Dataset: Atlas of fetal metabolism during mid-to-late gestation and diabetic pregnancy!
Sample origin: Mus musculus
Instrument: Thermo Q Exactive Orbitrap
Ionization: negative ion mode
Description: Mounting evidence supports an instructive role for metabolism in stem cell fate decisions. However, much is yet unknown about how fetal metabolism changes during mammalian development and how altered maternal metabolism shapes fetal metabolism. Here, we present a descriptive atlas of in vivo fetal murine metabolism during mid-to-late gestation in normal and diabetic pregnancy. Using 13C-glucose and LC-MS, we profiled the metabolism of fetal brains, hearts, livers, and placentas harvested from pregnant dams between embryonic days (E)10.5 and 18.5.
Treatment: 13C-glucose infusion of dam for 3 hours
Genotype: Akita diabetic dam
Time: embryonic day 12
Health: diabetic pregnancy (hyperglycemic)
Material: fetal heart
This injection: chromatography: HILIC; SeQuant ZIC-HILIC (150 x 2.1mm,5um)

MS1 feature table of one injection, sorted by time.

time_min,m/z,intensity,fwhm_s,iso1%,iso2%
7.90,128.0336,1.6e6,25,-,-
7.90,104.0336,1.2e6,25,-,-
7.90,102.0544,9.6e5,25,-,-
7.90,150.0575,8.6e5,22,13,-
7.90,329.1101,8.3e5,19,32,28
7.90,129.0369,4.4e5,22,-,-
7.90,200.0548,3.9e5,22,-,-
7.90,103.0577,3.5e5,25,-,-
7.95,244.0578,1.2e7,22,6,1
7.95,182.0571,2.8e6,22,6,-
7.95,78.9574,6.0e5,22,-,-
7.95,122.9836,6.0e5,19,-,-
7.95,152.0100,3.0e5,22,-,-
7.95,225.0630,3.0e5,19,-,-
7.95,168.0414,2.1e5,22,-,-
7.95,427.1229,2.1e5,19,-,-
8.00,110.9835,5.0e5,22,-,-
8.00,74.0231,3.0e5,22,-,-
8.06,115.0019,5.4e5,16,-,-
8.06,132.0118,2.2e5,22,-,-
8.11,132.0285,2.9e7,25,-,-
8.11,174.0391,2.7e7,22,12,6
8.11,133.0318,1.1e7,25,-,-
8.11,134.0352,6.2e6,22,2,4
8.11,135.0385,2.0e6,25,12,-
8.11,130.0493,5.2e5,22,11,40
8.11,177.0492,4.6e5,22,-,-
8.11,88.0387,4.6e5,22,-,-
8.11,315.0944,4.4e5,19,-,-
8.11,160.0597,4.0e5,22,-,-
8.11,114.0179,3.3e5,22,-,-
8.16,166.0275,4.2e5,22,-,-
8.21,287.0484,3.8e5,16,-,-
8.21,131.0333,3.3e5,22,13,22
8.21,366.0657,2.4e5,19,17,-
8.21,289.0551,2.1e5,16,-,-
8.27,191.0181,9.5e6,35,7,1
8.27,147.0282,6.6e6,44,-,-
8.27,129.0176,4.2e6,38,5,1
8.27,87.0071,5.7e5,38,4,-
8.27,134.0453,4.1e5,28,7,11
8.27,165.0387,3.2e5,41,6,-
8.32,209.0288,4.2e6,35,6,-
8.32,171.0047,1.0e6,19,7,4
8.32,166.0129,5.4e5,44,-,-
8.32,111.0070,4.3e5,31,5,-
8.32,558.0612,2.8e5,19,21,-
8.32,487.0973,2.5e5,19,16,-
8.32,85.0278,2.2e5,38,-,-
8.37,429.0558,3.4e5,19,12,-
8.37,363.0317,2.3e5,19,13,-
8.37,80.9731,2.2e5,19,-,-
8.42,401.0552,1.6e6,22,13,4
8.42,419.0658,1.3e6,19,13,7
8.42,383.0449,8.0e5,25,15,4
8.47,323.0269,7.5e5,19,17,8
8.53,606.0712,5.2e6,19,26,17
8.53,210.0270,2.2e6,16,3,-
8.53,298.0223,9.3e5,28,8,4
8.53,316.0327,8.7e5,25,9,4
8.53,302.5321,7.2e5,19,29,-
8.53,612.0911,4.9e5,19,24,20
8.53,613.1366,2.8e5,19,29,11
8.53,628.0534,2.4e5,19,24,17
8.53,611.0876,2.2e5,19,-,-
8.58,117.0177,3.1e6,19,-,-
8.58,118.0210,6.7e5,19,-,-
8.58,148.0315,3.9e5,44,-,-
8.58,119.0243,3.4e5,19,-,-
8.63,426.0201,8.1e5,22,13,4
8.63,78.9574,5.6e5,13,-,-
8.63,243.0261,3.1e5,19,8,-
8.63,149.0349,2.0e5,22,-,-
8.68,398.1283,2.3e5,22,15,-
8.79,140.0101,1.2e7,23,2,1
8.79,281.0296,2.0e6,19,5,2
8.79,444.0297,3.1e5,23,7,-
8.84,145.0125,1.6e6,19,-,-
8.84,303.0114,6.3e5,23,4,-
8.84,146.0159,4.3e5,19,-,-
8.84,161.9921,3.3e5,29,-,-
8.84,351.0979,2.3e5,29,12,-
8.84,193.0338,2.2e5,26,8,15
8.84,182.0079,2.0e5,39,9,-
8.90,333.0576,6.9e5,16,10,-
8.90,147.0193,3.6e5,23,-,-
8.90,229.0104,2.2e5,26,16,18
8.90,84.0075,2.2e5,683,-,-
8.95,154.0604,5.0e5,111,6,-
9.01,103.0020,4.3e5,23,-,-
9.01,203.0658,2.3e5,17,14,-
9.06,387.1155,2.3e5,20,14,-
9.12,179.0545,2.1e6,20,7,-
9.12,445.0508,1.1e6,20,14,3
9.12,117.0086,3.3e5,13,-,-
9.17,133.0125,2.9e7,20,-,-
9.17,134.0158,1.1e7,20,-,-
9.17,135.0192,6.1e6,20,2,4
9.17,115.0020,2.4e6,20,-,-
9.17,136.0225,2.1e6,20,12,1
9.17,116.0053,5.6e5,20,-,-
9.23,165.0176,4.9e6,20,8,1
9.23,259.0211,1.5e6,26,21,17
9.23,189.0500,4.2e5,20,14,5
9.23,265.0413,4.2e5,26,-,-
9.23,262.0312,3.0e5,26,-,-
9.28,289.0317,6.7e5,23,-,-
9.28,292.0417,2.5e5,20,-,-
9.28,290.0350,2.5e5,20,-,-
9.28,291.0384,2.3e5,20,-,-
9.45,135.0281,7.2e6,33,4,1
9.45,207.0132,4.3e6,27,6,1
9.45,565.0447,1.1e6,16,42,-
9.45,96.9680,1.0e6,74,-,-
9.45,314.0173,4.5e5,37,9,4
9.45,571.0648,3.8e5,16,21,12
9.45,567.0513,3.6e5,20,-,-
9.45,568.0547,3.4e5,20,48,-
9.45,181.0127,3.0e5,23,7,-
9.45,228.9951,2.0e5,23,7,-
9.50,404.0119,3.3e5,20,11,-
9.56,195.9905,1.2e6,20,4,4
9.56,124.0057,3.9e5,23,-,-
9.61,362.0490,2.6e5,20,16,8
9.73,259.0212,3.5e6,21,24,17
9.73,265.0413,1.0e6,21,-,-
9.73,262.0313,6.8e5,21,29,24
9.73,505.9856,5.4e5,31,13,6
9.73,356.9976,2.2e5,21,23,18
9.95,303.0820,7.9e5,21,12,3
10.02,190.0341,2.2e5,17,-,-
10.02,146.0441,2.1e5,21,7,-
10.13,88.9864,1.5e6,10,-,-
10.13,289.0664,8.8e5,13,10,-
10.13,200.9847,4.2e5,20,7,4
10.19,611.1415,7.0e6,17,27,9
10.19,305.0673,1.4e6,17,27,-
10.19,633.1238,8.6e5,20,25,9
10.19,209.0287,4.6e5,31,7,-
10.19,165.0388,2.0e5,31,7,-
10.24,182.9625,1.7e7,81,-,-
10.29,88.9864,7.6e6,17,2,1
10.29,200.9637,6.2e5,13,-,-
10.29,96.9584,4.1e5,13,-,-
10.29,110.9683,3.4e5,17,-,-
10.47,194.9259,8.7e5,14,-,-
10.47,138.9689,4.9e5,17,-,-
10.47,166.9735,2.2e5,17,13,-
10.52,118.9404,4.6e5,24,-,-
10.52,216.9079,3.9e5,17,-,-
10.58,96.9680,6.1e5,281,-,-
10.70,191.0181,3.7e5,28,13,6
10.75,173.0075,1.3e6,21,-,-
10.75,129.0176,4.6e5,21,-,-
10.75,174.0109,4.5e5,21,-,-
10.75,175.0143,3.1e5,21,-,-
10.93,175.0232,3.9e5,18,7,-
10.98,94.9790,8.6e5,219,-,-
11.04,166.0527,1.6e6,461,-,-
11.10,172.9563,2.8e5,122,-,-
11.27,117.0177,2.9e5,21,8,-
11.44,240.8695,4.0e5,27,-,-
11.44,238.8687,2.7e5,27,-,-
11.44,237.8698,2.6e5,27,-,-
11.44,234.8708,2.3e5,27,-,-
11.56,116.9269,7.0e5,14,-,-
11.61,579.0241,3.4e5,20,33,21
11.89,122.9659,2.6e5,298,-,-
12.06,116.9269,2.7e6,64,-,-
12.06,194.9043,1.3e6,64,-,-
12.06,117.9270,2.7e5,57,7,-
12.11,143.9139,2.2e5,86,-,-
12.40,182.9625,1.5e7,233,-,-
12.40,209.0077,1.0e6,20,9,-
12.45,145.0966,2.3e6,20,6,-
12.45,185.0891,2.3e5,27,6,-
12.45,313.1843,2.2e5,27,12,-
12.62,320.0607,3.7e5,20,14,-
13.06,173.1028,3.0e6,26,7,-
13.06,195.0847,5.5e5,30,8,-
13.61,116.9269,5.7e5,37,-,-
13.61,187.1184,2.5e5,27,8,-
13.95,238.8904,1.1e6,27,-,-
13.95,260.8725,3.0e5,27,-,-
14.34,318.8565,7.6e5,24,-,-
14.34,340.8383,2.4e5,24,-,-
14.46,116.9269,4.2e5,123,-,-
14.52,75.0072,2.5e5,31,-,-
14.52,94.9914,2.5e5,41,-,-
15.09,166.0527,1.6e6,161,-,-
15.09,94.9790,7.3e5,185,1,1
15.09,75.0072,2.6e5,38,-,-
15.49,75.0072,2.6e5,17,-,-
15.55,182.9625,1.4e7,17,-,-
15.66,94.9914,3.5e5,65,-,-
15.66,122.9659,2.6e5,79,-,-
15.83,182.9625,1.5e7,86,-,-
16.24,94.9914,4.0e5,41,-,-
16.92,94.9914,4.6e5,41,-,-
17.20,94.9914,4.7e5,24,-,-
17.55,94.9914,4.6e5,103,-,-
18.06,100.9839,5.6e6,13,-,-
18.17,347.8840,1.1e6,34,5,-
18.17,506.8292,4.9e5,37,7,-
18.17,546.8218,2.4e5,34,-,-
18.22,367.8801,1.0e6,34,5,-
18.22,612.7932,8.0e5,34,10,2
18.22,718.7573,4.4e5,31,-,-
18.22,559.8112,3.4e5,31,8,-
18.22,632.7887,2.1e5,31,17,-
18.28,824.7215,6.0e5,31,13,5
18.28,665.7752,4.0e5,31,11,-
18.28,930.6853,3.4e5,31,10,6
18.28,579.8071,3.0e5,31,9,-
18.28,738.7526,2.4e5,27,18,-
18.34,400.8658,2.4e6,37,5,2
18.34,440.8581,6.0e5,41,-,-
18.34,771.7389,2.3e5,24,16,-
18.39,122.9658,1.5e7,24,1,1
18.39,188.9377,9.6e6,24,2,1
18.39,228.9305,6.4e6,24,2,1
18.39,166.9557,5.8e6,24,2,1
18.39,184.9661,4.9e6,28,2,2
18.39,140.9764,4.2e6,28,1,1
18.39,162.9584,3.7e6,24,1,1
18.39,206.9484,2.9e6,24,2,1
18.39,144.9737,2.8e6,38,2,1
18.39,294.9021,2.7e6,34,4,2
18.39,334.8945,1.9e6,37,4,2
18.39,171.9587,9.1e5,24,-,-
18.39,312.9127,7.6e5,34,3,-
18.39,272.9205,6.5e5,24,-,-
18.39,80.0101,5.1e5,31,-,-
18.39,145.9817,3.9e5,24,-,-
18.39,96.9866,3.5e5,24,-,-
18.39,685.7702,2.9e5,31,-,-
18.39,277.9233,2.4e5,28,-,-
18.45,182.9625,1.6e7,264,-,-
18.51,100.9839,1.6e7,34,1,1
18.57,408.8529,3.3e5,14,-,-
18.57,355.8711,2.3e5,14,-,-
18.62,416.8399,6.7e5,14,-,-
18.62,310.8762,5.5e5,17,-,-
18.62,350.8683,4.2e5,17,-,-
18.62,456.8321,2.1e5,17,-,-
18.62,628.7671,2.1e5,17,-,-
18.69,72.9681,1.2e6,10,-,-
18.69,244.9045,9.1e5,21,2,6
18.69,432.8135,3.8e5,14,-,-
18.74,204.9118,2.3e6,31,2,6
18.74,326.8499,4.2e5,21,-,-
18.74,366.8421,2.8e5,14,-,-
18.74,448.7876,2.7e5,17,-,-
18.80,94.9790,7.0e5,126,-,-
18.86,260.8785,7.4e5,27,2,14
18.86,304.8681,2.2e5,31,-,-
18.91,116.9579,1.9e7,17,1,7
18.91,72.9681,4.8e6,27,-,-
18.91,138.9398,4.5e6,34,1,6
18.91,154.9138,3.0e6,14,1,14
18.91,182.9299,2.6e6,31,2,7
18.91,200.9403,1.1e6,31,3,8
18.91,156.9503,6.8e5,31,-,-
18.91,342.8237,4.0e5,31,-,-
18.97,160.9477,7.2e6,38,2,7
18.97,198.9037,4.5e6,27,2,14
18.97,220.8858,3.6e6,27,3,14
18.97,236.8598,3.2e6,27,2,20
18.97,139.9738,1.7e6,35,-,-
18.97,276.8523,7.9e5,27,3,20
18.97,320.8418,5.6e5,27,4,22
18.97,260.9044,5.0e5,27,-,-
18.97,358.7977,3.9e5,58,-,-
18.97,292.8264,3.2e5,55,-,-
18.97,172.9244,2.5e5,27,-,-
18.97,282.8863,2.3e5,27,-,-
19.03,72.9681,4.7e6,14,-,-
19.03,95.9841,1.6e6,35,-,-
19.03,216.9143,7.8e5,27,-,-
19.03,336.8159,5.6e5,55,4,32
19.03,298.8601,4.6e5,27,4,23
19.03,74.9662,3.6e5,35,-,-
19.03,254.8704,2.2e5,27,-,-
20.05,204.9118,3.8e5,38,3,-
20.40,94.9914,5.7e5,86,-,-
20.63,188.9377,2.1e5,185,-,-
20.81,94.9914,6.1e5,20,-,-
20.81,122.9659,2.8e5,104,-,-
21.16,94.9914,6.0e5,21,-,-
21.72,94.9914,6.2e5,44,-,-
22.01,172.9688,2.3e5,181,-,-
22.13,94.9914,6.2e5,38,-,-
22.64,156.9415,2.5e5,161,-,-
22.64,90.9697,2.3e5,179,-,-
22.69,122.9659,2.7e5,88,-,-
22.85,283.2630,1.4e6,26,18,2
22.91,311.1673,2.4e5,23,18,5
22.91,325.1827,2.2e5,23,19,5
22.97,182.9625,1.6e7,23,-,-
22.97,172.9563,2.7e5,30,-,-
23.02,94.9790,1.1e6,240,-,-
23.13,94.9914,2.4e5,21,-,-
23.85,137.9388,4.0e5,129,-,-
23.90,135.9434,1.1e6,89,-,-
24.03,166.0527,3.1e6,180,-,-
24.81,135.9434,7.2e5,21,-,-
